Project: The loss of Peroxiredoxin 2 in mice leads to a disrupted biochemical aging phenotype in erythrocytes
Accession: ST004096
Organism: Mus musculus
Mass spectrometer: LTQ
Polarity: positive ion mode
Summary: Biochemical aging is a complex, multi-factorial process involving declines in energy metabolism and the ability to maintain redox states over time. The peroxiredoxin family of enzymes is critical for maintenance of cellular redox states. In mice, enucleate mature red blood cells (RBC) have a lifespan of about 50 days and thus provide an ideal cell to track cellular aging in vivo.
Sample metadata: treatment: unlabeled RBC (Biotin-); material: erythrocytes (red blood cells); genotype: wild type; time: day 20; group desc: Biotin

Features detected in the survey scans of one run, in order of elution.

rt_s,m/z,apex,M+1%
332,599.1,1.8e4,-
332,888.4,1.6e4,-
332,627.8,1.5e4,-
332,751.6,1.5e4,-
332,538.1,1.5e4,-
332,492.4,1.2e4,-
333,594.4,6.5e4,-
333,767.5,5.8e4,-
333,556.4,5.0e4,-
333,820.5,4.5e4,55
333,379.4,4.3e4,-
333,760.3,4.1e4,-
333,779.5,4.0e4,-
333,574.3,3.7e4,-
333,390.5,3.5e4,-
333,644.5,3.1e4,-
333,846.6,3.0e4,-
333,855.6,2.8e4,-
333,643.4,2.8e4,-
333,373.4,2.7e4,-
333,232.1,2.6e4,-
333,889.4,2.6e4,66
333,513.5,2.3e4,-
333,673.9,2.3e4,-
333,349.3,1.9e4,-
333,743.5,1.9e4,-
333,802.5,1.9e4,-
333,514.4,1.8e4,-
333,895.5,1.8e4,-
333,742.5,1.6e4,-
333,575.7,1.6e4,-
333,616.3,1.4e4,-
333,753.4,1.1e4,-
333,676.4,1.1e4,-
333,824.5,6.1e4,63
333,637.6,5.4e4,-
333,335.2,4.7e4,-
333,147.2,4.1e4,-
333,804.4,4.1e4,-
333,473.4,3.7e4,-
333,255.2,3.6e4,-
333,512.3,3.5e4,-
333,847.6,3.4e4,-
333,835.4,3.4e4,-
333,730.6,3.0e4,-
333,818.5,2.7e4,-
333,301.1,2.6e4,-
333,732.4,2.5e4,-
333,873.3,2.5e4,75
333,853.6,2.5e4,-
333,702.2,2.2e4,-
333,249.2,2.1e4,-
333,608.2,2.1e4,-
333,775.4,1.8e4,-
333,654.1,1.7e4,-
333,773.5,1.7e4,-
333,739.7,1.7e4,-
333,861.4,1.6e4,-
333,188.2,1.4e4,-
333,860.6,1.4e4,-
333,741.5,1.1e4,-
333,339.3,5.2e4,-
333,667.6,2.7e4,-
333,291.3,2.6e4,-
333,872.6,2.4e4,-
333,878.5,2.2e4,-
333,850.7,2.1e4,-
333,689.5,2.0e4,-
333,795.8,2.0e4,-
333,598.2,2.0e4,-
333,438.2,1.8e4,-
333,604.0,1.7e4,-
333,720.9,1.7e4,-
333,527.3,1.7e4,-
333,642.3,1.5e4,-
333,225.2,1.4e4,-
333,296.2,1.2e4,-
334,341.3,6.7e4,-
334,665.5,6.6e4,-
334,424.3,6.1e4,-
334,327.4,3.5e4,-
334,865.6,1.8e4,-
334,659.4,9.5e3,-
334,328.2,5.2e4,-
334,453.5,4.4e4,-
334,486.2,4.0e4,-
334,781.9,3.7e4,-
334,558.1,2.6e4,43
334,578.3,2.3e4,-
334,719.7,2.0e4,-
334,267.1,1.9e4,-
334,670.9,1.4e4,-
334,216.2,1.4e4,-
334,887.4,1.0e4,-
335,366.2,4.0e4,-
335,483.4,2.4e4,-
335,634.4,1.7e4,-
335,170.2,1.3e4,-
335,700.9,1.2e4,-
335,633.5,1.2e4,-
335,143.1,1.1e4,-
335,668.6,7.8e3,-
335,827.8,2.7e4,-
335,298.4,2.2e4,-
335,133.1,2.0e4,-
335,179.2,1.5e4,-
335,194.2,1.1e4,-
335,253.2,1.1e4,-
335,411.2,5.8e4,-
335,606.1,2.1e4,-
335,192.2,1.5e4,-
335,231.2,1.3e4,-
336,556.1,4.1e4,54
336,268.2,2.1e4,-
336,800.6,1.8e4,-
336,697.0,2.6e4,-
336,695.1,2.5e4,45
336,494.4,1.8e4,-
336,805.0,1.8e4,-
336,237.2,1.5e4,-
337,865.1,2.0e4,-
337,184.2,1.5e4,-
337,717.2,1.3e4,-
337,784.3,1.2e4,-
337,277.4,9.4e3,-
337,736.5,4.6e4,-
337,786.0,1.8e4,-
337,731.5,1.7e4,-
337,404.2,4.8e4,-
337,586.6,1.5e4,-
337,711.4,1.2e4,-
338,708.5,3.5e4,-
338,714.6,3.0e4,-
338,271.3,2.5e4,-
338,532.3,2.5e4,-
338,663.9,1.0e4,-
338,610.3,9.6e3,-
338,470.2,5.5e4,-
338,484.2,4.0e4,-
338,539.4,3.9e4,-
338,467.9,2.6e4,-
338,715.1,2.3e4,-
338,548.3,2.0e4,-
338,570.2,1.8e4,-
338,514.3,1.6e4,-
338,189.1,1.5e4,-
338,606.4,1.4e4,-
338,549.3,1.4e4,-
338,250.3,1.3e4,-
338,619.6,1.2e4,-
338,894.5,3.4e4,-
338,512.2,2.7e4,-
338,849.7,2.1e4,-
338,526.2,2.1e4,-
338,541.4,1.9e4,-
338,887.4,9.2e3,-
339,453.3,5.5e4,-
339,896.5,4.1e4,-
339,748.3,3.2e4,-
339,554.4,2.8e4,-
339,195.3,1.8e4,-
339,504.0,1.8e4,-
339,257.3,1.8e4,-
339,254.1,1.8e4,-
339,738.2,1.7e4,58
339,131.2,1.6e4,-
339,451.1,1.5e4,-
339,876.3,1.5e4,-
339,235.2,1.2e4,-
339,924.2,8.8e3,-
339,482.1,5.6e4,-
339,256.3,4.1e4,-
339,205.1,3.9e4,-
339,443.4,3.2e4,-
339,431.4,3.0e4,39
339,376.2,2.5e4,-
339,851.6,1.6e4,-
339,364.3,1.6e4,-
339,903.2,1.6e4,-
339,178.2,1.5e4,-
339,874.5,1.4e4,-
339,511.7,1.4e4,-
339,190.2,1.3e4,-
339,163.2,1.2e4,-
339,536.1,1.2e4,-
339,226.2,1.1e4,-
339,249.3,1.1e4,-
339,281.5,1.0e4,-
339,260.0,9.8e3,-
340,413.3,4.9e4,-
340,350.2,3.9e4,-
340,361.4,3.6e4,-
340,743.7,2.7e4,-
340,393.2,2.6e4,-
340,311.3,2.5e4,-
340,427.3,2.5e4,-
340,422.3,2.2e4,-
340,288.1,2.2e4,-
340,858.6,2.1e4,62
340,491.3,1.8e4,-
340,915.3,1.8e4,-
340,287.2,1.7e4,-
340,416.2,1.7e4,-
340,124.2,1.7e4,-
340,716.1,1.6e4,-
340,537.2,1.6e4,-
340,906.3,1.6e4,-
340,326.3,1.6e4,-
340,543.5,1.5e4,-
340,231.2,1.4e4,-
340,610.9,1.4e4,-
340,515.5,1.3e4,-
340,886.4,1.3e4,-
340,615.4,1.2e4,-
340,689.6,1.1e4,-
340,642.5,1.1e4,-
340,261.2,1.0e4,-
340,214.1,1.0e4,-
340,222.1,8.7e3,-
340,306.4,3.8e4,-
340,700.6,3.4e4,-
340,421.3,2.9e4,-
340,283.2,2.8e4,-
340,335.4,2.7e4,-
340,423.4,2.5e4,-
340,327.3,2.3e4,-
340,160.3,2.2e4,-
340,345.2,2.2e4,-
340,449.4,2.2e4,-
340,348.2,2.1e4,-
340,696.5,2.1e4,-
340,870.4,2.0e4,-
340,400.3,2.0e4,-
340,857.2,2.0e4,-
340,507.5,1.8e4,-
340,741.6,1.8e4,-
340,295.2,1.6e4,-
340,865.8,1.6e4,-
340,693.4,1.4e4,-
340,248.1,1.4e4,-
340,902.3,1.4e4,-
340,660.4,1.3e4,-
340,517.4,1.3e4,-
340,293.3,1.3e4,-
340,749.5,1.3e4,-
340,544.3,1.2e4,-
341,853.9,6.4e4,-
341,786.5,4.7e4,-
341,282.3,4.3e4,-
341,822.4,4.2e4,64
341,846.4,4.2e4,-
341,831.5,4.1e4,-
341,678.5,4.0e4,70
341,492.2,3.9e4,52
341,398.2,3.4e4,-
341,378.4,3.1e4,-
341,363.3,2.9e4,-
341,429.3,2.7e4,-
341,490.2,2.5e4,-
341,671.8,2.4e4,67
341,926.4,2.4e4,-
341,843.4,2.3e4,-
341,534.4,2.2e4,-
341,524.3,2.2e4,-
341,352.4,2.1e4,-
341,868.6,2.0e4,-
341,381.3,1.8e4,-
341,746.0,1.7e4,-
341,563.6,1.6e4,-
341,875.5,1.6e4,-
341,446.3,1.6e4,-
341,304.3,1.5e4,-
341,912.5,1.5e4,-
341,797.2,1.4e4,-
341,503.2,1.4e4,-
341,317.2,1.4e4,-
341,230.1,1.2e4,-
341,656.3,1.1e4,-
341,435.3,6.5e4,-
341,546.4,5.1e4,-
341,770.5,4.1e4,-
341,827.5,3.9e4,-
341,824.5,3.5e4,-
341,872.7,2.6e4,-
341,424.4,2.6e4,-
341,844.4,2.6e4,-
341,852.6,2.5e4,-
341,744.5,2.5e4,-
341,437.0,2.3e4,-
341,617.5,2.2e4,-
341,374.3,2.0e4,-
341,349.3,1.9e4,-
341,876.7,1.8e4,-
341,469.4,1.5e4,-
341,333.3,1.4e4,-
341,513.2,1.4e4,-
341,618.6,1.4e4,-
341,647.6,1.2e4,-
341,505.5,8.6e3,-
341,836.4,6.8e4,-
341,434.7,5.0e4,-
341,698.4,3.6e4,-
341,848.6,3.5e4,-
341,850.6,2.5e4,-
341,701.6,2.4e4,-
341,351.3,2.2e4,-
341,748.6,2.0e4,-
341,588.9,1.4e4,-
341,319.3,1.4e4,-
341,930.4,1.1e4,-
342,670.7,4.4e4,-
342,530.3,3.5e4,46
342,803.7,3.3e4,-
342,818.6,3.0e4,-
342,686.8,3.0e4,-
342,863.5,2.7e4,-
342,738.5,2.2e4,-
342,669.8,1.7e4,-
342,927.9,1.6e4,-
342,775.5,1.5e4,-
342,905.6,1.5e4,-
342,664.4,1.4e4,-
342,906.7,1.4e4,-
342,619.6,1.3e4,-
342,705.8,1.1e4,-
342,296.2,1.1e4,-
342,729.5,5.4e4,-
342,773.5,4.0e4,66
342,508.4,2.4e4,-
342,668.8,2.1e4,-
342,778.4,1.9e4,-
342,879.6,1.9e4,-
342,479.3,1.5e4,-
342,878.1,1.4e4,-
342,509.5,1.4e4,-
342,869.5,1.3e4,-
342,632.4,8.2e3,-
343,676.4,5.8e4,54
343,787.5,5.7e4,-
343,788.4,5.2e4,-
343,794.4,4.7e4,-
343,768.5,3.9e4,-
343,487.4,3.0e4,-
343,800.3,2.7e4,-
343,642.8,2.7e4,-
343,690.2,2.2e4,-
343,623.5,1.8e4,-
343,685.5,1.6e4,-
343,925.0,1.4e4,-
343,373.5,1.3e4,-
343,878.5,1.3e4,-
343,624.6,1.2e4,-
343,408.3,5.9e4,-
343,407.4,5.9e4,-
343,719.5,3.2e4,48
343,533.4,2.3e4,-
343,478.3,2.2e4,-
343,604.0,2.1e4,-
343,771.6,2.0e4,-
343,512.1,1.5e4,-
343,673.7,1.5e4,-
343,529.4,1.1e4,-
343,630.5,9.9e3,-
343,802.4,4.2e4,-
343,785.5,4.0e4,-
343,718.4,3.8e4,-
343,860.6,3.6e4,-
343,379.3,2.9e4,-
343,633.7,2.4e4,-
343,310.3,2.2e4,-
343,591.5,2.2e4,-
343,730.5,2.2e4,-
343,712.3,2.2e4,-
343,702.5,2.0e4,-
343,691.5,1.9e4,60
343,446.6,1.9e4,-
343,845.4,1.4e4,-
343,592.7,1.4e4,-
343,908.5,1.4e4,-
343,912.6,1.3e4,-
343,962.9,8.4e3,-
344,798.5,3.3e4,-
344,589.6,2.8e4,53
344,628.5,2.8e4,-
344,801.4,2.7e4,-
344,336.4,2.5e4,-
344,380.3,2.4e4,-
344,704.8,1.9e4,-
344,910.5,1.5e4,-
344,569.3,1.3e4,-
344,584.3,1.2e4,-
344,914.2,1.1e4,-
344,659.4,1.0e4,-
344,518.5,8.6e3,-
344,553.5,6.1e4,46
344,780.5,4.7e4,-
344,858.6,2.9e4,56
344,503.5,2.1e4,-
344,415.4,2.0e4,-
344,504.5,2.0e4,-
